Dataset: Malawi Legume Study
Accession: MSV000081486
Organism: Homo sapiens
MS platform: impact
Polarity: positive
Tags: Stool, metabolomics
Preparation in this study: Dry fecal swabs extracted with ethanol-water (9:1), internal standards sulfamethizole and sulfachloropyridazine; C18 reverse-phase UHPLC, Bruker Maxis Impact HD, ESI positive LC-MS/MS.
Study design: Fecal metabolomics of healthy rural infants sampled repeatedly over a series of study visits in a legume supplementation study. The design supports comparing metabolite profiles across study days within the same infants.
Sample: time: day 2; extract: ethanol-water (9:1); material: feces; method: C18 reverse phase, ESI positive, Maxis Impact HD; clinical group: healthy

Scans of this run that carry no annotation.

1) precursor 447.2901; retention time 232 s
m_z = [141.054, 158.110, 168.099, 180.103, 290.095, 297.188, 305.193, 326.155, 332.077, 339.107, 352.986, 356.101, 365.149, 372.089, 376.457, 379.991, 385.078, 387.696, 389.180, 405.333, 405.820, 419.150, 430.253, 430.273, 432.289, 445.238, 445.762, 447.289];
relInt = [76, 80, 85, 100, 67, 71, 74, 71, 71, 67, 74, 71, 76, 74, 94, 74, 74, 65, 163, 65, 74, 87, 87, 91, 76, 141, 105, 1000];

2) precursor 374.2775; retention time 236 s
m_z = [107.087, 119.083, 121.099, 131.087, 145.100, 147.118, 159.120, 161.132, 169.102, 171.117, 173.130, 181.119, 183.119, 185.135, 199.146, 213.165, 221.153, 227.178, 245.155, 247.171, 261.187, 295.245, 313.216, 337.250, 355.264, 356.266, 357.264, 374.276];
relInt = [49, 40, 27, 66, 63, 81, 73, 81, 29, 48, 46, 29, 31, 41, 63, 81, 31, 47, 43, 76, 44, 27, 27, 72, 1000, 313, 30, 105];

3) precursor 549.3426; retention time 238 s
m_z = [95.083, 143.089, 191.864, 225.139, 227.213, 256.165, 271.144, 299.174, 300.182, 301.188, 305.204, 337.034, 337.099, 373.291, 413.264, 415.325, 423.125, 426.284, 431.680, 459.195, 504.232, 513.270, 531.296, 531.406, 547.190, 547.245, 547.324, 549.346];
relInt = [96, 96, 145, 169, 110, 137, 116, 796, 890, 203, 102, 102, 108, 99, 113, 340, 96, 116, 122, 134, 131, 96, 154, 119, 99, 122, 390, 1000];

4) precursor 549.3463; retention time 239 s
m_z = [99.992, 117.076, 176.143, 180.105, 186.099, 225.137, 295.182, 299.177, 300.184, 301.180, 337.105, 342.678, 395.252, 413.226, 413.259, 418.998, 424.259, 435.263, 441.192, 464.058, 483.277, 513.210, 520.228, 546.253, 546.349, 547.277, 547.330, 549.344];
relInt = [87, 96, 84, 113, 99, 137, 93, 1000, 628, 151, 285, 90, 99, 87, 99, 110, 140, 93, 110, 116, 145, 93, 93, 125, 116, 96, 360, 796];

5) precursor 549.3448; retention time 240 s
m_z = [164.075, 165.204, 184.969, 207.100, 223.145, 226.142, 233.087, 251.152, 269.118, 293.224, 299.178, 299.344, 300.179, 301.183, 337.113, 355.267, 382.319, 393.152, 413.263, 423.267, 424.267, 426.270, 470.069, 529.230, 546.339, 547.313, 547.376, 549.345];
relInt = [83, 110, 75, 88, 78, 75, 78, 75, 80, 83, 1000, 80, 647, 128, 182, 131, 107, 78, 155, 99, 168, 102, 80, 99, 86, 315, 142, 658];

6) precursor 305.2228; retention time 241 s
m_z = [91.053, 97.988, 113.064, 126.091, 147.124, 155.027, 169.174, 172.064, 176.934, 180.104, 181.109, 187.179, 188.193, 190.125, 191.125, 193.204, 205.072, 207.149, 208.153, 227.970, 228.931, 230.129, 241.096, 248.085, 259.014, 274.138, 275.897, 305.221];
relInt = [90, 103, 86, 93, 90, 83, 152, 100, 97, 210, 166, 138, 121, 689, 148, 93, 79, 521, 103, 103, 93, 117, 83, 107, 93, 86, 83, 1000];

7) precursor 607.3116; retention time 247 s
m_z = [148.075, 149.079, 150.093, 165.072, 166.085, 168.086, 180.101, 184.104, 273.159, 289.116, 291.170, 292.179, 293.181, 303.131, 303.168, 305.123, 305.195, 337.109, 413.725, 423.142, 451.369, 482.220, 543.336, 553.246, 571.255, 589.273, 605.280, 607.303];
relInt = [657, 168, 255, 162, 869, 259, 268, 122, 458, 106, 1000, 252, 293, 143, 355, 153, 162, 171, 122, 115, 140, 131, 112, 171, 112, 165, 156, 925];

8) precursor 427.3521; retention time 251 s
m_z = [83.087, 114.130, 125.083, 126.092, 135.119, 166.136, 168.176, 176.053, 180.098, 182.190, 198.089, 205.988, 227.211, 228.216, 240.122, 241.230, 299.232, 313.257, 314.066, 315.235, 344.071, 361.095, 366.666, 371.076, 399.173, 409.157, 418.732, 427.352];
relInt = [76, 73, 79, 81, 79, 81, 168, 81, 81, 163, 81, 79, 1000, 263, 144, 466, 122, 103, 76, 87, 76, 98, 125, 98, 84, 89, 103, 699];

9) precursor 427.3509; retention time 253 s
m_z = [87.026, 114.089, 141.072, 168.067, 168.178, 202.119, 203.138, 226.163, 227.213, 228.124, 228.207, 238.056, 239.181, 240.194, 241.231, 257.153, 290.163, 302.130, 303.749, 312.183, 313.198, 313.254, 346.114, 363.167, 370.877, 412.270, 415.312, 427.350];
relInt = [66, 87, 55, 53, 125, 55, 53, 66, 1000, 78, 131, 55, 72, 102, 127, 55, 87, 59, 57, 53, 78, 57, 61, 55, 51, 65, 59, 771];

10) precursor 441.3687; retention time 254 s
m_z = [86.099, 109.982, 127.078, 177.037, 178.056, 181.067, 182.193, 183.010, 196.948, 228.216, 241.228, 242.232, 253.038, 268.234, 289.020, 295.100, 319.952, 327.262, 328.271, 349.088, 357.167, 364.194, 367.152, 397.252, 401.200, 414.215, 439.316, 441.369];
relInt = [52, 62, 56, 56, 65, 54, 306, 58, 65, 104, 1000, 192, 52, 48, 63, 52, 60, 166, 118, 60, 52, 60, 60, 50, 71, 91, 101, 933];

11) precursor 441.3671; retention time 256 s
m_z = [86.096, 128.111, 129.107, 129.144, 131.001, 150.090, 157.024, 177.057, 182.190, 204.909, 241.186, 241.226, 242.232, 254.212, 255.243, 256.250, 268.231, 269.096, 313.254, 317.132, 327.263, 328.286, 357.043, 367.731, 417.159, 439.230, 439.314, 441.370];
relInt = [61, 92, 54, 48, 52, 45, 43, 63, 128, 48, 118, 1000, 338, 60, 358, 115, 85, 63, 128, 69, 112, 52, 46, 48, 45, 48, 57, 963];

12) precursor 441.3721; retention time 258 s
m_z = [126.091, 126.144, 128.114, 128.993, 142.080, 149.101, 182.191, 196.207, 227.211, 240.966, 241.230, 242.231, 244.226, 253.189, 254.206, 255.243, 256.250, 257.243, 269.117, 281.230, 313.248, 354.275, 385.307, 386.322, 403.320, 439.298, 439.357, 441.367];
relInt = [42, 44, 44, 38, 36, 38, 182, 60, 53, 35, 1000, 280, 39, 34, 76, 229, 38, 37, 35, 79, 46, 38, 92, 43, 47, 45, 67, 780];

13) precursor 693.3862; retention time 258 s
m_z = [110.978, 168.095, 185.116, 194.121, 212.105, 230.117, 231.114, 232.125, 261.122, 276.122, 277.119, 278.132, 293.187, 299.183, 317.185, 337.101, 343.164, 379.112, 401.215, 402.208, 462.285, 465.295, 509.152, 522.292, 566.291, 591.502, 683.910, 691.372];
relInt = [74, 74, 106, 88, 136, 144, 93, 130, 93, 1000, 112, 128, 104, 80, 82, 101, 157, 104, 138, 117, 122, 82, 82, 128, 340, 77, 80, 295];

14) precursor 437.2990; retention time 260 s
m_z = [114.082, 123.055, 156.093, 175.156, 177.015, 182.190, 216.191, 228.188, 240.197, 241.224, 253.113, 255.217, 255.242, 260.131, 285.141, 301.159, 313.248, 350.098, 367.304, 378.179, 381.316, 389.199, 397.222, 399.323, 419.238, 422.211, 434.996, 437.305];
relInt = [76, 171, 78, 96, 86, 111, 88, 73, 86, 262, 81, 76, 151, 108, 139, 123, 88, 83, 121, 86, 131, 83, 91, 123, 78, 73, 101, 1000];

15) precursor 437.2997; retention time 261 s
m_z = [99.985, 123.056, 165.046, 165.067, 168.105, 175.027, 209.036, 210.037, 241.234, 245.105, 250.069, 255.110, 257.157, 269.261, 325.655, 327.259, 337.121, 351.409, 359.264, 366.074, 368.193, 380.004, 387.009, 417.337, 420.301, 421.340, 426.724, 437.300];
relInt = [60, 138, 68, 65, 73, 70, 80, 70, 128, 65, 68, 65, 63, 88, 63, 65, 118, 65, 65, 100, 93, 78, 78, 98, 128, 63, 70, 1000];

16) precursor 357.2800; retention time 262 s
m_z = [81.070, 95.086, 109.100, 125.083, 135.120, 144.851, 148.122, 158.037, 159.115, 161.136, 175.111, 177.125, 181.014, 185.124, 189.123, 190.175, 201.171, 229.081, 274.958, 276.191, 297.116, 330.017, 332.957, 339.254, 345.061, 352.307, 355.262, 357.275];
relInt = [138, 182, 86, 97, 163, 80, 91, 116, 88, 152, 102, 108, 83, 80, 105, 91, 149, 77, 80, 94, 80, 88, 91, 97, 83, 80, 193, 1000];

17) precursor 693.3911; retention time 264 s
m_z = [126.094, 212.100, 216.099, 248.914, 252.991, 268.100, 276.124, 277.131, 317.185, 323.175, 338.104, 342.009, 345.183, 401.202, 402.215, 403.198, 405.246, 443.115, 508.284, 523.393, 541.015, 575.592, 587.104, 600.416, 647.372, 650.360, 653.640, 693.387];
relInt = [87, 144, 87, 80, 70, 75, 1000, 261, 104, 80, 70, 82, 80, 276, 92, 97, 70, 85, 92, 85, 70, 70, 72, 82, 75, 82, 72, 87];

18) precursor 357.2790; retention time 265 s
m_z = [84.091, 109.100, 123.119, 124.122, 133.100, 135.117, 139.008, 149.131, 157.104, 161.136, 163.114, 165.118, 179.100, 193.124, 201.165, 217.198, 231.150, 263.208, 275.201, 279.106, 280.234, 293.179, 298.882, 324.694, 339.272, 347.916, 355.270, 357.276];
relInt = [54, 176, 54, 58, 58, 213, 54, 56, 64, 68, 91, 62, 58, 135, 166, 110, 77, 58, 130, 56, 91, 72, 62, 62, 68, 72, 131, 1000];

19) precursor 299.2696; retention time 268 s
m_z = [86.096, 125.058, 135.080, 138.137, 143.072, 170.149, 177.162, 187.095, 187.179, 188.190, 200.189, 207.053, 215.168, 215.215, 217.213, 239.240, 254.031, 257.246, 258.038, 260.019, 270.156, 275.216, 280.010, 282.991, 283.176, 283.263, 286.015, 299.269];
relInt = [123, 47, 62, 50, 52, 206, 66, 57, 325, 111, 50, 90, 69, 472, 62, 78, 76, 109, 62, 57, 69, 76, 55, 62, 66, 71, 116, 1000];

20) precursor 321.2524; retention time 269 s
m_z = [83.085, 119.091, 121.106, 123.077, 126.971, 136.076, 149.041, 151.100, 169.081, 177.011, 199.102, 212.109, 222.140, 225.047, 226.079, 233.112, 239.152, 248.991, 249.183, 250.030, 274.851, 275.093, 309.171, 317.154, 319.172, 319.228, 319.275, 321.251];
relInt = [94, 131, 115, 67, 64, 57, 91, 74, 64, 71, 61, 94, 77, 98, 71, 61, 88, 108, 61, 54, 115, 81, 71, 81, 64, 155, 108, 1000];

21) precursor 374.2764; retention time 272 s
m_z = [119.088, 128.063, 129.068, 131.085, 133.101, 135.117, 145.102, 157.100, 161.134, 171.121, 185.126, 187.140, 199.148, 211.150, 213.164, 227.178, 233.149, 239.179, 245.150, 247.168, 254.204, 255.213, 273.189, 319.244, 337.254, 355.263, 356.268, 374.275];
relInt = [28, 24, 31, 31, 25, 36, 66, 35, 39, 37, 26, 24, 58, 25, 56, 95, 40, 66, 85, 31, 63, 35, 48, 36, 95, 1000, 262, 119];

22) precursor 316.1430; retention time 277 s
m_z = [105.035, 106.034, 116.068, 126.097, 148.841, 149.059, 150.062, 151.073, 162.118, 168.110, 175.077, 177.008, 180.108, 194.047, 197.117, 223.114, 224.056, 228.078, 229.155, 231.153, 240.055, 244.049, 248.913, 249.060, 297.198, 303.108, 303.180, 314.127];
relInt = [141, 55, 27, 44, 25, 1000, 119, 49, 32, 41, 28, 46, 55, 26, 32, 33, 42, 42, 43, 31, 39, 25, 24, 24, 41, 32, 29, 35];

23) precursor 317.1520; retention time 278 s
m_z = [81.068, 105.033, 121.090, 135.115, 149.061, 150.062, 152.041, 159.068, 170.095, 172.951, 179.003, 180.101, 181.106, 203.060, 214.093, 217.161, 223.030, 224.053, 234.176, 240.040, 242.066, 252.954, 256.123, 264.175, 286.116, 303.160, 304.162, 315.194];
relInt = [41, 50, 97, 37, 1000, 139, 45, 32, 34, 25, 32, 221, 48, 47, 36, 25, 26, 76, 25, 25, 61, 43, 30, 34, 27, 38, 35, 38];

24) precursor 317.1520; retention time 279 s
m_z = [81.072, 105.034, 121.091, 149.025, 149.060, 150.064, 151.066, 158.928, 175.029, 180.102, 181.118, 190.959, 196.064, 204.036, 206.048, 214.073, 224.062, 231.062, 246.170, 258.067, 258.120, 260.058, 266.160, 275.123, 290.137, 300.284, 305.087, 312.936];
relInt = [78, 155, 61, 81, 1000, 121, 55, 61, 66, 426, 89, 66, 93, 55, 66, 64, 91, 57, 66, 81, 66, 55, 70, 70, 83, 64, 55, 64];

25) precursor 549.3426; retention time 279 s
m_z = [115.067, 120.080, 134.096, 135.093, 137.044, 150.090, 176.157, 180.103, 181.105, 214.123, 236.170, 257.112, 257.165, 258.170, 258.988, 278.923, 299.177, 305.184, 306.160, 306.193, 346.264, 400.331, 424.254, 488.274, 500.877, 532.482, 547.354, 549.343];
relInt = [29, 37, 254, 65, 31, 33, 46, 1000, 210, 29, 29, 46, 629, 107, 29, 31, 79, 349, 52, 111, 29, 29, 68, 34, 30, 30, 49, 229];

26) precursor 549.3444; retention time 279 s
m_z = [97.106, 124.079, 134.097, 136.116, 155.106, 167.076, 180.102, 181.098, 184.018, 255.147, 257.166, 258.168, 305.185, 307.198, 310.068, 321.145, 340.162, 355.271, 373.192, 382.147, 385.722, 403.238, 407.101, 412.666, 424.262, 506.004, 547.342, 549.344];
relInt = [103, 97, 396, 84, 78, 75, 1000, 75, 75, 106, 493, 103, 376, 75, 78, 78, 78, 89, 89, 95, 97, 75, 78, 78, 156, 111, 97, 150];

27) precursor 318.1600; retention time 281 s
m_z = [81.066, 83.085, 98.018, 104.067, 106.037, 121.082, 147.115, 148.122, 149.065, 150.062, 154.089, 180.103, 181.107, 189.007, 194.121, 195.869, 206.051, 207.061, 214.079, 222.042, 222.091, 224.060, 228.053, 240.057, 242.071, 287.052, 294.695, 318.164];
relInt = [67, 50, 71, 59, 52, 53, 60, 52, 217, 195, 48, 1000, 193, 47, 50, 53, 205, 74, 81, 186, 60, 198, 48, 117, 257, 60, 55, 95];

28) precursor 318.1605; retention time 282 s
m_z = [120.082, 121.089, 124.075, 136.111, 138.091, 149.065, 150.067, 180.076, 180.102, 181.108, 198.076, 206.043, 209.011, 216.094, 222.046, 224.058, 225.066, 240.062, 242.069, 243.074, 263.077, 266.152, 266.186, 280.981, 300.081, 301.221, 306.085, 311.342];
relInt = [63, 36, 32, 41, 67, 60, 66, 147, 1000, 78, 42, 84, 38, 41, 36, 135, 66, 33, 372, 50, 31, 31, 31, 31, 32, 36, 47, 36];

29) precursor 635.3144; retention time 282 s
m_z = [138.097, 180.099, 206.044, 224.061, 242.075, 254.072, 285.295, 337.102, 346.139, 346.202, 348.211, 349.145, 350.151, 351.148, 355.154, 367.156, 368.161, 369.149, 374.118, 379.158, 384.183, 456.220, 467.227, 510.222, 573.502, 632.409, 633.306, 635.315];
relInt = [66, 284, 89, 204, 167, 136, 58, 109, 58, 66, 111, 378, 61, 60, 61, 715, 220, 58, 70, 61, 58, 65, 65, 109, 61, 87, 206, 1000];

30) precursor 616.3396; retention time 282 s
m_z = [148.074, 180.102, 181.106, 202.084, 203.086, 206.046, 228.913, 241.945, 245.939, 247.932, 281.175, 283.180, 289.945, 290.932, 305.187, 313.154, 315.169, 316.169, 326.165, 327.168, 328.171, 349.142, 367.159, 455.984, 456.229, 475.996, 540.004, 558.019];
relInt = [192, 516, 68, 794, 81, 44, 67, 45, 51, 85, 46, 58, 50, 48, 95, 142, 1000, 153, 54, 405, 59, 82, 96, 92, 46, 51, 117, 80];

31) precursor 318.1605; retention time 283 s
m_z = [83.085, 84.046, 105.009, 111.080, 121.091, 126.094, 137.059, 149.062, 150.065, 151.096, 179.068, 180.101, 181.110, 182.106, 203.029, 221.122, 223.023, 224.061, 227.019, 240.053, 242.067, 256.267, 257.019, 259.203, 268.158, 281.240, 289.231, 305.180];
relInt = [61, 47, 59, 35, 85, 41, 149, 129, 61, 47, 35, 1000, 56, 37, 47, 54, 53, 142, 37, 37, 198, 41, 48, 48, 45, 38, 63, 40];

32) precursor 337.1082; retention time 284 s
m_z = [83.084, 126.095, 152.026, 160.038, 180.069, 180.103, 181.105, 206.048, 207.046, 216.092, 217.038, 219.174, 222.035, 224.060, 230.076, 240.057, 242.073, 259.174, 293.190, 301.218, 305.189, 318.161, 318.663, 319.160, 325.153, 326.125, 331.392, 337.105];
relInt = [6, 31, 6, 8, 6, 177, 13, 13, 7, 6, 7, 6, 9, 17, 7, 16, 32, 6, 7, 7, 16, 88, 12, 10, 14, 8, 8, 1000];

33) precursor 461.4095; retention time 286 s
m_z = [86.098, 103.123, 135.114, 163.148, 165.053, 181.099, 206.123, 210.185, 252.048, 288.963, 306.860, 314.186, 351.140, 357.131, 357.910, 358.275, 359.309, 379.423, 390.861, 399.206, 401.171, 415.233, 425.386, 426.372, 443.405, 444.401, 459.290, 461.410];
relInt = [104, 36, 40, 42, 38, 38, 36, 43, 32, 32, 50, 37, 38, 34, 46, 33, 33, 33, 36, 45, 63, 50, 34, 37, 66, 47, 50, 1000];

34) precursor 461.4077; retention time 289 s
m_z = [147.110, 149.097, 157.073, 175.156, 176.152, 186.077, 189.158, 222.001, 222.062, 229.161, 257.075, 271.072, 316.258, 361.192, 370.800, 376.703, 391.128, 423.248, 426.361, 429.290, 440.538, 443.405, 445.172, 445.296, 458.345, 459.322, 459.429, 461.410];
relInt = [36, 50, 36, 37, 49, 43, 41, 37, 37, 43, 39, 37, 36, 41, 41, 44, 46, 36, 36, 36, 47, 186, 36, 40, 43, 37, 37, 1000];

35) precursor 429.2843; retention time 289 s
m_z = [113.094, 133.091, 135.119, 136.062, 139.114, 145.102, 149.135, 154.928, 180.103, 197.132, 213.055, 217.089, 227.176, 231.121, 253.170, 288.073, 288.958, 299.125, 303.182, 327.243, 346.190, 367.310, 389.280, 395.292, 412.303, 413.309, 414.311, 429.289];
relInt = [59, 67, 103, 76, 59, 124, 130, 57, 59, 99, 99, 61, 139, 55, 59, 57, 61, 67, 78, 63, 84, 139, 80, 69, 84, 786, 212, 1000];

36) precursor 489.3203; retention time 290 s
m_z = [99.079, 112.992, 123.076, 135.116, 137.042, 187.034, 188.949, 195.061, 269.951, 272.977, 285.066, 301.207, 335.154, 348.014, 353.001, 357.033, 360.209, 417.167, 427.319, 428.230, 443.316, 444.314, 467.002, 471.198, 471.308, 472.310, 487.565, 489.319];
relInt = [73, 81, 68, 73, 70, 81, 65, 76, 65, 68, 68, 65, 89, 79, 98, 79, 95, 68, 146, 68, 103, 79, 73, 70, 157, 103, 81, 1000];

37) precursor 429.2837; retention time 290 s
m_z = [97.065, 113.096, 114.088, 131.082, 141.072, 145.103, 171.114, 185.134, 197.130, 199.151, 211.132, 213.041, 213.174, 241.199, 246.730, 253.198, 255.952, 261.989, 264.061, 316.379, 370.251, 381.250, 395.318, 413.307, 413.414, 414.310, 415.338, 429.282];
relInt = [61, 98, 71, 62, 55, 144, 50, 59, 52, 143, 50, 50, 57, 52, 50, 112, 59, 53, 62, 53, 57, 57, 93, 1000, 66, 274, 52, 448];

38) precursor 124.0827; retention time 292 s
m_z = [81.071];
relInt = [1000];

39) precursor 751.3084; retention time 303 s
m_z = [149.020, 184.066, 215.021, 235.216, 242.118, 283.075, 304.128, 357.063, 365.019, 387.328, 436.451, 437.151, 437.196, 438.195, 444.184, 454.107, 455.021, 456.124, 459.285, 514.917, 531.267, 563.045, 617.173, 621.996, 668.316, 690.968, 749.165, 749.400];
relInt = [33, 27, 29, 36, 32, 31, 33, 33, 33, 36, 32, 128, 1000, 195, 29, 33, 41, 29, 29, 47, 34, 31, 31, 55, 31, 32, 32, 36];

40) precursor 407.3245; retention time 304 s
m_z = [80.054, 99.046, 104.046, 134.002, 162.119, 209.130, 217.098, 218.983, 221.117, 252.967, 254.006, 257.134, 281.142, 283.236, 285.204, 285.232, 323.314, 327.076, 334.946, 335.196, 337.099, 353.192, 363.013, 372.203, 392.998, 397.210, 405.190, 407.329];
relInt = [68, 87, 65, 102, 63, 73, 58, 58, 61, 58, 68, 68, 56, 63, 58, 61, 65, 63, 70, 58, 70, 63, 58, 63, 85, 68, 61, 1000];

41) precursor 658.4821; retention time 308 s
m_z = [99.081, 117.091, 118.095, 175.132, 176.140, 180.102, 209.073, 233.177, 234.183, 255.150, 263.081, 280.141, 291.189, 291.220, 303.151, 309.206, 339.101, 349.166, 434.062, 484.188, 510.238, 530.158, 558.231, 595.143, 595.288, 615.312, 626.187, 639.211];
relInt = [109, 1000, 233, 527, 118, 112, 86, 275, 198, 93, 80, 96, 93, 128, 83, 83, 83, 102, 83, 96, 109, 86, 93, 99, 93, 102, 89, 83];

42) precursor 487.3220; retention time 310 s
m_z = [123.056, 140.068, 149.062, 150.982, 162.114, 163.118, 173.086, 180.104, 188.953, 203.097, 211.147, 212.045, 230.958, 274.978, 292.092, 314.325, 333.185, 342.206, 389.114, 391.108, 418.874, 426.203, 435.231, 436.266, 447.198, 485.267, 485.341, 487.325];
relInt = [74, 80, 77, 74, 192, 103, 93, 80, 90, 99, 83, 74, 87, 77, 90, 77, 90, 87, 77, 99, 90, 115, 80, 122, 80, 77, 80, 1000];

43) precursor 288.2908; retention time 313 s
m_z = [84.083, 97.101, 120.935, 132.047, 149.069, 157.026, 157.071, 159.002, 180.046, 186.972, 200.985, 207.046, 217.992, 221.077, 238.061, 238.947, 240.271, 246.107, 251.236, 252.267, 267.038, 269.806, 270.243, 270.277, 271.281, 272.180, 272.283, 288.294];
relInt = [85, 89, 111, 85, 85, 98, 85, 95, 117, 63, 79, 76, 54, 66, 76, 54, 158, 89, 76, 76, 60, 101, 161, 652, 231, 82, 66, 1000];

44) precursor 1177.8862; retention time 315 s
m_z = [195.138, 215.180, 339.268, 357.279, 358.283, 359.286, 375.290, 376.295, 785.593, 786.598, 787.603];
relInt = [20, 24, 51, 1000, 254, 32, 123, 32, 361, 180, 49];

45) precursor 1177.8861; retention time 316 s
m_z = [215.180, 339.270, 357.279, 358.283, 359.286, 375.290, 376.293, 785.593, 786.597, 787.600];
relInt = [21, 53, 1000, 244, 33, 124, 35, 400, 203, 51];

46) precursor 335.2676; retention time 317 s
m_z = [149.057, 335.268];
relInt = [5, 1000];

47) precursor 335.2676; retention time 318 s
m_z = [335.183, 335.267];
relInt = [15, 1000];

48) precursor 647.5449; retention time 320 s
m_z = [228.183, 335.268, 336.273, 337.076, 337.104, 351.221, 440.258, 564.491, 644.417];
relInt = [21, 1000, 205, 27, 176, 23, 22, 22, 22];

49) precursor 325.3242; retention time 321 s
m_z = [91.052, 121.103, 128.106, 137.001, 137.056, 181.123, 215.184, 216.096, 225.031, 229.072, 237.197, 237.224, 247.140, 252.101, 260.988, 266.255, 267.120, 273.184, 280.263, 281.144, 301.045, 308.295, 309.290, 310.269, 310.315, 311.318, 323.164, 325.320];
relInt = [43, 105, 24, 22, 45, 30, 28, 28, 26, 28, 33, 26, 25, 22, 37, 39, 28, 32, 24, 24, 41, 351, 33, 37, 33, 29, 36, 1000];

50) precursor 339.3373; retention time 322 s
m_z = [81.058, 84.078, 86.096, 103.121, 135.116, 152.022, 159.004, 180.102, 189.137, 195.145, 209.112, 221.194, 222.005, 237.031, 250.092, 270.129, 289.187, 313.136, 317.059, 322.309, 324.076, 328.697, 330.247, 336.005, 337.051, 337.106, 337.241, 339.338];
relInt = [24, 26, 168, 53, 44, 47, 32, 24, 24, 25, 25, 37, 29, 25, 29, 24, 26, 50, 28, 115, 25, 29, 27, 29, 36, 1000, 121, 561];

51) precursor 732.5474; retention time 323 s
m_z = [117.094, 118.083, 135.099, 162.110, 175.131, 184.072, 185.071, 189.111, 206.932, 225.120, 231.063, 240.239, 316.225, 335.308, 413.218, 452.199, 478.292, 507.339, 526.277, 548.321, 566.759, 569.335, 598.096, 628.784, 685.167, 715.525, 730.065, 732.547];
relInt = [528, 281, 315, 292, 708, 854, 292, 315, 382, 303, 337, 292, 337, 360, 292, 360, 360, 292, 360, 292, 371, 292, 292, 292, 371, 573, 360, 1000];
